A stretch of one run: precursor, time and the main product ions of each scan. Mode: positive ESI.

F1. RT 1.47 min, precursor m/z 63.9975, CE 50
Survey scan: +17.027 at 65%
(52.2896 999)
(43.0345 844)
(50.5305 755)

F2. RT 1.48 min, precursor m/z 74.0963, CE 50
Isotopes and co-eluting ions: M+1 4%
(74.0964 999)
(46.0650 109)

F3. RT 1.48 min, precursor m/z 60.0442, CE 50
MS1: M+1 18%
(60.0443 999)
(43.0178 364)
(42.0338 13)

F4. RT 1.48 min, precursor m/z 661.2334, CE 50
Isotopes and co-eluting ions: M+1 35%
(498.1468 999)
(557.1611 923)
(616.1794 911)
(497.1437 620)
(485.1437 536)
(483.1240 469)
(544.1541 440)
(484.1330 301)
(617.1850 236)
(499.1551 222)
(469.1079 198)
(543.1415 176)
(288.0593 152)

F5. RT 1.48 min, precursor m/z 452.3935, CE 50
(89.0596 999)
(120.6688 643)
(69.6489 607)
(91.7912 568)
(83.0415 564)
(108.9782 528)
(142.3794 519)

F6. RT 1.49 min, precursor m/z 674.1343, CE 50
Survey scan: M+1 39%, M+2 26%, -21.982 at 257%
(616.1786 999)
(498.1490 890)
(557.1649 831)
(497.1375 463)
(395.9217 310)
(211.9025 284)
(648.1545 268)

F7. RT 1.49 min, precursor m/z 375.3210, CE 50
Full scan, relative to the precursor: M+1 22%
(90.1033 999)
(68.1196 882)
(270.2348 824)
(62.3288 740)

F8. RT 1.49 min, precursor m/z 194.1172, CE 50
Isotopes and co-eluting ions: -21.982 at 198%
(135.0445 999)
(194.1171 695)
(168.0374 430)
(74.0922 423)

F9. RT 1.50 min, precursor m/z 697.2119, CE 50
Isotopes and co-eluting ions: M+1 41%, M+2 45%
(616.1760 999)
(557.1628 809)
(498.1483 614)
(617.1813 346)
(619.1874 342)
(499.1521 326)
(497.1422 289)
(558.1665 232)
(500.1515 178)
(560.1710 174)
(483.1288 131)
(518.1592 124)
(501.1574 92)
(388.2875 91)
(576.8707 90)
(100.8740 85)

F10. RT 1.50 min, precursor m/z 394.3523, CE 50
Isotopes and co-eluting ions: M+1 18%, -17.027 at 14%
(89.0599 999)
(376.7310 978)
(74.7454 967)
(191.2016 875)
(201.3190 835)
(57.2392 820)
(53.1988 722)

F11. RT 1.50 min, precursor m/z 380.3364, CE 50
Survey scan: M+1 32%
(142.2701 999)
(233.4037 994)
(97.6341 934)
(72.4538 924)
(80.2916 917)
(182.1742 900)
(54.7225 866)

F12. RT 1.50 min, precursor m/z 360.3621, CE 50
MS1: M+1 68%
(91.0543 999)
(360.3628 749)
(301.1191 670)
(273.1237 458)
(68.0160 350)
(133.1182 322)
(71.0449 304)
(68.0724 279)

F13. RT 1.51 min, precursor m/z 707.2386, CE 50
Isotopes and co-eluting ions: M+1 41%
(616.1786 999)
(557.1608 948)
(498.1488 649)
(116.7449 598)
(99.4137 562)
(89.4305 540)
(272.6667 504)
(228.4156 459)

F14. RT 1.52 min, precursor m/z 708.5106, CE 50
(551.3289 999)
(439.2046 987)
(383.1407 934)
(495.2653 791)
(607.3915 677)
(327.0793 666)
(617.1832 473)
(99.0645 243)

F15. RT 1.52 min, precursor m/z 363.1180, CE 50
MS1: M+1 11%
(245.0918 999)
(139.0388 674)
(134.0594 593)
(257.1188 345)
(111.9334 329)

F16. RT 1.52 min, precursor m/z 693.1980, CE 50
(615.1819 999)
(556.1711 689)
(497.1547 579)
(557.1649 479)
(496.1520 463)
(616.1758 370)
(498.1493 242)
(482.1346 182)
(598.5068 164)
(474.7953 145)
(300.0093 131)
(224.0808 129)
(293.1007 119)

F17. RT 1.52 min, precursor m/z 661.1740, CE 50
(616.1782 999)
(498.1470 879)
(557.1618 863)
(544.1520 715)
(497.1426 573)
(485.1416 568)
(617.1832 446)
(483.1270 386)
(482.1201 314)
(499.1566 275)
(615.1653 246)
(484.1378 178)
(558.1808 175)
(541.0599 154)
(469.1073 153)
(543.1498 145)
(249.0285 141)
(552.2781 126)
(247.9041 120)

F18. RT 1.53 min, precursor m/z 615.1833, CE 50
(615.1828 999)
(497.1552 600)
(556.1699 560)
(496.1495 381)
(498.1497 134)
(557.1636 118)
(482.1331 100)
(481.1246 74)
(495.1439 68)
(555.1661 40)
(467.1067 37)
(483.1278 34)
(480.1184 25)
(468.1147 22)
(466.1040 21)
(469.1221 12)

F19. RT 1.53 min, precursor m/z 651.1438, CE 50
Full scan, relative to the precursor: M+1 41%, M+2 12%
(615.1668 999)
(497.1425 620)
(557.1627 512)
(483.1274 418)
(498.1466 412)
(542.1474 266)
(541.1333 255)
(556.1550 213)
(482.1209 197)
(651.1468 196)
(592.1302 186)
(481.1147 136)
(468.1089 136)
(495.1325 106)
(309.3082 92)

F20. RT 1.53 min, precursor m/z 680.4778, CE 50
(184.0739 999)
(173.7455 845)
(100.7884 792)
(109.2551 788)
(670.0261 692)
(100.8326 648)
(154.3027 639)
(91.8082 639)
(172.2027 627)

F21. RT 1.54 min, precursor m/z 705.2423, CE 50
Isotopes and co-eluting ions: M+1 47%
(184.0738 999)
(549.4686 499)
(442.2700 497)
(152.0296 462)

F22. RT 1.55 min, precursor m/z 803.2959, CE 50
(557.1604 999)
(616.1733 774)
(498.1473 636)
(497.1437 354)
(283.1602 299)
(541.8242 272)
(143.0534 245)

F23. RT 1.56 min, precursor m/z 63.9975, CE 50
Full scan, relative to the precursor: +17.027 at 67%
(63.9979 999)
(46.9950 853)
(48.9414 672)
(44.7535 661)
(51.4730 624)
(45.8886 621)

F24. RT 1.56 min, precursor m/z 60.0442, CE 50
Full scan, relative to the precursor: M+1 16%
(60.0443 999)
(43.0178 385)
(42.0337 13)

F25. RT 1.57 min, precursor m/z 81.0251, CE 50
(65.9934 999)
(63.0064 447)
(42.0337 158)
(64.0142 115)
(48.9907 33)
(64.9855 32)

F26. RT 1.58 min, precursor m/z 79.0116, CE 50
(63.9977 999)
(61.0106 540)
(42.0338 157)
(62.0184 142)
(62.9899 47)
(46.9949 38)

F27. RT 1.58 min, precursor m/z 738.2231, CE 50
(642.6584 999)
(214.1980 820)
(263.2035 763)
(261.7343 758)

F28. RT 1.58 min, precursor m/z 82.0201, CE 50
(82.0201 999)
(79.2108 136)
(72.7875 126)
(42.8208 104)
(44.5950 103)
(68.7544 102)

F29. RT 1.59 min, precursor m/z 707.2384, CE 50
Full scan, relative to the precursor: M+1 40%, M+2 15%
(617.1728 999)
(228.4139 959)
(330.4344 767)
(95.3316 761)
(95.2345 690)
(286.9318 681)

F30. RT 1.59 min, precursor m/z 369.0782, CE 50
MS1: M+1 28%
(68.9926 999)
(67.0014 873)
(50.0052 861)
(58.9600 821)

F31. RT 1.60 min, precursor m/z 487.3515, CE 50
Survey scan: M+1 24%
(160.1658 999)
(55.3558 925)
(319.1393 832)
(408.6534 811)
(110.3105 774)
(261.4401 750)
(149.7246 734)
(151.5672 730)

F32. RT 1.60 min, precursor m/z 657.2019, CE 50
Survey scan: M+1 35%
(228.4302 999)
(557.1696 959)
(83.5420 833)
(95.7308 784)
(144.7228 780)
(103.0689 742)
(479.0187 730)

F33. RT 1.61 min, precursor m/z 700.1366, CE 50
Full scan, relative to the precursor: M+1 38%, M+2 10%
(385.2605 999)
(554.6866 943)
(79.0764 925)
(234.8549 886)

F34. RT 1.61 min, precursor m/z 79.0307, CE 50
(63.9977 999)
(61.0106 537)
(42.0338 157)
(62.0185 111)
(62.9898 37)
(46.9950 31)

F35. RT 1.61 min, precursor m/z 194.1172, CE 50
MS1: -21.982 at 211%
(135.0446 999)
(194.1178 458)
(58.0652 451)
(148.9206 219)

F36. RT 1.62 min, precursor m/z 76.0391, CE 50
(76.0394 999)
(66.1968 404)
(47.4710 404)
(41.6248 394)
(67.1978 383)

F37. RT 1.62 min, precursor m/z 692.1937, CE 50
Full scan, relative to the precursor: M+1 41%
(614.1798 999)
(555.1670 694)
(496.1542 588)
(616.1771 468)
(495.1491 421)
(557.1677 269)
(435.2546 225)
(481.1343 219)
(498.1495 201)
(221.2733 182)

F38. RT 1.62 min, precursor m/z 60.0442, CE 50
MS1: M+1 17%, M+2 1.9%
(44.0211 999)
(44.0131 298)
(43.0179 234)
(54.8779 149)
(50.7628 145)

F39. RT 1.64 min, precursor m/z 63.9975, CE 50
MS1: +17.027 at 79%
(60.2460 999)
(44.0555 958)
(47.3321 873)
(41.8439 790)

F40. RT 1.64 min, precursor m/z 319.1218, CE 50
(195.6157 999)
(150.5168 991)
(87.2513 983)
(54.8136 963)
(267.6011 942)
(53.0237 920)
(119.0190 906)
(251.2728 879)
(138.3484 866)

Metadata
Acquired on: Thermo Orbitrap Exploris 240
Run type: pooled QC
Run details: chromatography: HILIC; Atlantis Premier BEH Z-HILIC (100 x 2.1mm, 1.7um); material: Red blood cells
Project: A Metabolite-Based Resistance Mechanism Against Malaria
